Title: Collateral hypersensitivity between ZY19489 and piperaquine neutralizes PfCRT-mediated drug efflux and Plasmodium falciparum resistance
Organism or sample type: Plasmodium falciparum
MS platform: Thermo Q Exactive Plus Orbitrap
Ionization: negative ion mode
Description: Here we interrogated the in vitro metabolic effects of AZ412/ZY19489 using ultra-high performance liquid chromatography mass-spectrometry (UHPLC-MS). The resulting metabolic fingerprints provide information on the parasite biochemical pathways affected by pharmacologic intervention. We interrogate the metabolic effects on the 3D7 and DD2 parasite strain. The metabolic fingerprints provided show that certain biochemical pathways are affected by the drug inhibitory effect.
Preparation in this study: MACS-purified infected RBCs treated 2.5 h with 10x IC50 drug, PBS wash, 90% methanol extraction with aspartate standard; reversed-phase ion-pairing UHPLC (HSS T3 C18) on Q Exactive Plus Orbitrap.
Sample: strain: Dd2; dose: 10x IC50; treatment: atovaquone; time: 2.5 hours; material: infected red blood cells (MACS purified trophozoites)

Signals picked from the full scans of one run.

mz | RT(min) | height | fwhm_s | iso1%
125.023 | 7.56 | 8.5e4 | 9 | -
189.058 | 7.56 | 7.8e4 | 9 | -
304.115 | 7.56 | 6.9e4 | 6 | -
176.037 | 7.57 | 3.9e5 | 10 | -
151.020 | 7.57 | 9.0e4 | 11 | -
150.023 | 7.57 | 7.2e4 | 10 | -
115.021 | 7.57 | 7.1e4 | 10 | -
258.207 | 7.57 | 7.1e4 | 11 | -
127.001 | 7.58 | 1.1e5 | 8 | -
175.017 | 7.58 | 9.8e4 | 10 | -
173.022 | 7.58 | 8.9e4 | 11 | -
153.018 | 7.58 | 8.7e4 | 11 | -
167.031 | 7.58 | 7.8e4 | 11 | -
199.018 | 7.58 | 7.7e4 | 9 | -
154.015 | 7.59 | 3.4e5 | 11 | -
225.113 | 7.59 | 9.3e4 | 357 | -
190.053 | 7.59 | 8.7e4 | 9 | -
198.022 | 7.59 | 7.6e4 | 9 | -
146.027 | 7.59 | 7.5e4 | 10 | -
155.011 | 7.60 | 4.6e5 | 11 | 7
174.021 | 7.60 | 7.6e4 | 11 | -
151.023 | 7.61 | 1.9e5 | 11 | -
133.009 | 7.61 | 8.6e4 | 11 | -
156.011 | 7.61 | 8.4e4 | 10 | -
111.004 | 7.62 | 2.1e5 | 11 | -
85.008 | 7.62 | 1.5e5 | 11 | -
131.010 | 7.62 | 1.3e5 | 10 | -
208.075 | 7.62 | 1.3e5 | 16 | -
123.007 | 7.62 | 1.2e5 | 12 | -
110.008 | 7.62 | 9.8e4 | 11 | -
116.973 | 7.62 | 8.1e4 | 4 | -
326.065 | 7.62 | 6.6e4 | 4 | -
137.023 | 7.63 | 1.4e5 | 6 | -
154.928 | 7.64 | 3.2e5 | 10 | -
272.089 | 7.64 | 2.0e5 | 4 | 11
177.040 | 7.65 | 4.1e5 | 7 | 8
136.892 | 7.65 | 3.5e5 | 8 | -
429.058 | 7.65 | 2.7e5 | 6 | 12
135.895 | 7.65 | 1.2e5 | 8 | -
156.925 | 7.65 | 1.0e5 | 10 | -
134.943 | 7.66 | 4.4e5 | 15 | -
216.093 | 7.66 | 1.0e5 | 18 | -
312.195 | 7.66 | 7.2e4 | 14 | -
296.200 | 7.68 | 8.1e4 | 16 | -
234.802 | 7.68 | 6.6e4 | 12 | -
422.224 | 7.69 | 8.8e4 | 13 | -
420.227 | 7.70 | 1.7e5 | 13 | -
418.230 | 7.70 | 1.3e5 | 13 | 18
387.010 | 7.74 | 1.1e5 | 7 | -
362.167 | 7.75 | 1.7e5 | 13 | 16
290.088 | 7.75 | 8.9e4 | 8 | -
229.012 | 7.76 | 2.5e5 | 7 | -
260.089 | 7.76 | 6.9e4 | 5 | -
204.092 | 7.77 | 3.1e5 | 12 | -
257.095 | 7.77 | 1.0e5 | 13 | -
92.928 | 7.78 | 2.3e5 | 22 | -
364.164 | 7.79 | 2.2e5 | 13 | -
144.067 | 7.79 | 1.6e5 | 68 | -
117.019 | 7.79 | 1.6e5 | 10 | -
209.059 | 7.79 | 1.0e5 | 15 | -
194.095 | 7.79 | 7.6e4 | 11 | -
144.035 | 7.80 | 4.8e5 | 13 | 5
253.101 | 7.80 | 2.9e5 | 13 | 9
272.155 | 7.80 | 1.8e5 | 14 | 14
94.925 | 7.80 | 1.6e5 | 25 | -
260.154 | 7.80 | 1.6e5 | 8 | 13
264.137 | 7.80 | 1.5e5 | 10 | -
146.867 | 7.80 | 8.1e4 | 8 | -
199.038 | 7.80 | 7.7e4 | 9 | -
116.035 | 7.80 | 7.3e4 | 61 | -
310.216 | 7.80 | 6.7e4 | 15 | -
282.184 | 7.80 | 6.6e4 | 14 | -
366.161 | 7.81 | 1.1e5 | 13 | -
144.870 | 7.81 | 8.6e4 | 8 | -
135.030 | 7.83 | 7.4e4 | 21 | -
233.078 | 7.84 | 2.0e5 | 4 | -
193.816 | 7.84 | 1.0e5 | 15 | -
113.036 | 7.85 | 4.9e5 | 4 | -
201.802 | 7.85 | 1.9e5 | 15 | -
125.001 | 7.85 | 1.4e5 | 6 | -
158.029 | 7.85 | 1.2e5 | 4 | -
318.226 | 7.85 | 8.4e4 | 2 | -
252.881 | 7.85 | 6.7e4 | 8 | -
149.043 | 7.86 | 2.3e5 | 5 | -
332.241 | 7.86 | 1.2e5 | 4 | -
203.067 | 7.86 | 1.0e5 | 5 | -
119.035 | 7.87 | 4.4e5 | 10 | -
179.056 | 7.87 | 2.6e5 | 4 | -
172.030 | 7.87 | 1.4e5 | 6 | -
160.027 | 7.87 | 1.1e5 | 6 | -
207.048 | 7.87 | 8.5e4 | 3 | -
232.048 | 7.87 | 7.4e4 | 4 | -
173.026 | 7.88 | 5.6e5 | 6 | 6
114.024 | 7.88 | 5.1e5 | 5 | -
190.053 | 7.88 | 4.2e5 | 6 | 9
178.038 | 7.88 | 3.6e5 | 6 | -
180.033 | 7.88 | 2.6e5 | 6 | -
233.045 | 7.88 | 1.5e5 | 4 | -
217.052 | 7.88 | 1.0e5 | 4 | -
159.028 | 7.88 | 8.5e4 | 6 | -
188.061 | 7.88 | 8.2e4 | 6 | -
201.038 | 7.89 | 4.3e5 | 4 | 9
189.058 | 7.89 | 2.7e5 | 6 | -
205.030 | 7.89 | 1.7e5 | 7 | -
182.029 | 7.89 | 9.1e4 | 7 | -
116.024 | 7.89 | 7.5e4 | 5 | -
133.031 | 7.90 | 5.2e5 | 5 | -
171.028 | 7.90 | 3.5e5 | 5 | -
146.983 | 7.90 | 3.2e5 | 5 | -
161.023 | 7.90 | 2.0e5 | 7 | -
183.025 | 7.90 | 1.8e5 | 6 | -
204.034 | 7.90 | 1.3e5 | 6 | -
132.035 | 7.90 | 1.2e5 | 5 | -
148.980 | 7.90 | 1.0e5 | 6 | -
191.037 | 7.90 | 7.1e4 | 7 | -
225.037 | 7.91 | 1.4e5 | 5 | -
224.040 | 7.91 | 1.0e5 | 6 | -
202.038 | 7.91 | 7.8e4 | 7 | -
105.019 | 7.93 | 1.8e5 | 3 | -
199.038 | 7.95 | 4.5e5 | 5 | 6
94.981 | 7.95 | 9.5e4 | 5 | -
228.965 | 7.98 | 1.4e5 | 8 | -
268.983 | 7.98 | 1.2e5 | 8 | -
123.007 | 7.98 | 8.8e4 | 19 | -
164.012 | 7.99 | 1.9e5 | 4 | -
198.999 | 7.99 | 7.0e4 | 7 | -
343.020 | 7.99 | 6.8e4 | 6 | -
85.008 | 8.00 | 6.8e4 | 25 | -
166.009 | 8.00 | 6.7e4 | 4 | -
144.030 | 8.01 | 4.4e5 | 5 | -
126.020 | 8.01 | 1.1e5 | 5 | -
185.994 | 8.01 | 6.8e4 | 6 | -
131.010 | 8.02 | 7.5e4 | 35 | -
151.023 | 8.03 | 1.6e5 | 84 | -
111.004 | 8.03 | 1.5e5 | 43 | -
211.074 | 8.03 | 1.0e5 | 31 | -
152.019 | 8.04 | 6.1e5 | 81 | -
133.009 | 8.04 | 7.4e4 | 82 | -
264.137 | 8.05 | 1.1e5 | 33 | 21
110.008 | 8.05 | 7.3e4 | 36 | -
165.018 | 8.06 | 6.8e4 | 66 | -
105.019 | 8.07 | 1.9e5 | 62 | -
157.007 | 8.09 | 8.7e4 | 34 | -
116.973 | 8.10 | 1.3e5 | 34 | -
167.031 | 8.11 | 6.8e4 | 62 | -
155.011 | 8.12 | 4.1e5 | 59 | -
154.015 | 8.12 | 3.1e5 | 59 | -
153.018 | 8.12 | 8.2e4 | 58 | -
175.017 | 8.12 | 7.6e4 | 38 | -
173.022 | 8.16 | 6.9e4 | 61 | -
129.015 | 8.17 | 8.7e4 | 54 | -
121.011 | 8.23 | 1.5e5 | 69 | -
157.012 | 8.25 | 7.3e4 | 43 | -
119.035 | 8.28 | 2.3e5 | 6 | -
161.026 | 8.28 | 7.5e4 | 27 | -
235.119 | 8.28 | 6.8e4 | 96 | -
175.042 | 8.30 | 5.3e5 | 27 | 5
176.037 | 8.30 | 4.5e5 | 98 | -
334.034 | 8.30 | 3.7e5 | 8 | 12
211.001 | 8.30 | 1.5e5 | 7 | -
159.011 | 8.30 | 1.4e5 | 99 | -
205.053 | 8.30 | 8.2e4 | 86 | -
103.040 | 8.31 | 6.8e5 | 29 | -
290.044 | 8.31 | 6.8e4 | 8 | -
110.985 | 8.32 | 8.9e4 | 8 | -
161.026 | 8.33 | 6.9e4 | 3 | -
229.012 | 8.34 | 1.7e5 | 19 | -
175.098 | 8.37 | 1.6e5 | 85 | -
109.009 | 8.37 | 1.4e5 | 74 | -
178.973 | 8.38 | 1.0e5 | 69 | -
247.094 | 8.40 | 1.3e5 | 6 | -
174.046 | 8.40 | 1.1e5 | 85 | -
146.027 | 8.40 | 8.1e4 | 123 | -
163.061 | 8.41 | 4.3e5 | 125 | 8
119.035 | 8.41 | 2.3e5 | 9 | -
181.072 | 8.41 | 1.7e5 | 125 | -
101.005 | 8.41 | 1.6e5 | 83 | -
158.082 | 8.41 | 1.4e5 | 102 | -
199.018 | 8.41 | 1.0e5 | 59 | -
108.012 | 8.41 | 7.4e4 | 59 | -
119.016 | 8.41 | 7.2e4 | 74 | -
185.043 | 8.42 | 7.2e4 | 71 | -
107.013 | 8.44 | 7.5e4 | 74 | -
161.026 | 8.45 | 7.5e4 | 24 | -
133.051 | 8.53 | 8.7e4 | 10 | -
119.035 | 8.54 | 2.0e5 | 7 | -
198.022 | 8.54 | 9.5e4 | 74 | -
119.035 | 8.66 | 1.9e5 | 5 | -
197.022 | 8.69 | 1.2e5 | 76 | -
99.045 | 8.69 | 1.1e5 | 99 | -
328.059 | 8.70 | 2.2e5 | 8 | 11
119.035 | 8.75 | 1.7e5 | 10 | -
150.056 | 8.75 | 7.8e4 | 86 | -
141.092 | 8.77 | 4.4e5 | 104 | -
151.020 | 8.85 | 1.5e5 | 72 | -
223.020 | 8.86 | 1.5e5 | 76 | -
119.035 | 8.92 | 1.7e5 | 5 | -
196.026 | 8.95 | 1.1e5 | 75 | -
322.187 | 8.95 | 8.3e4 | 178 | -
150.023 | 9.05 | 1.1e5 | 73 | -
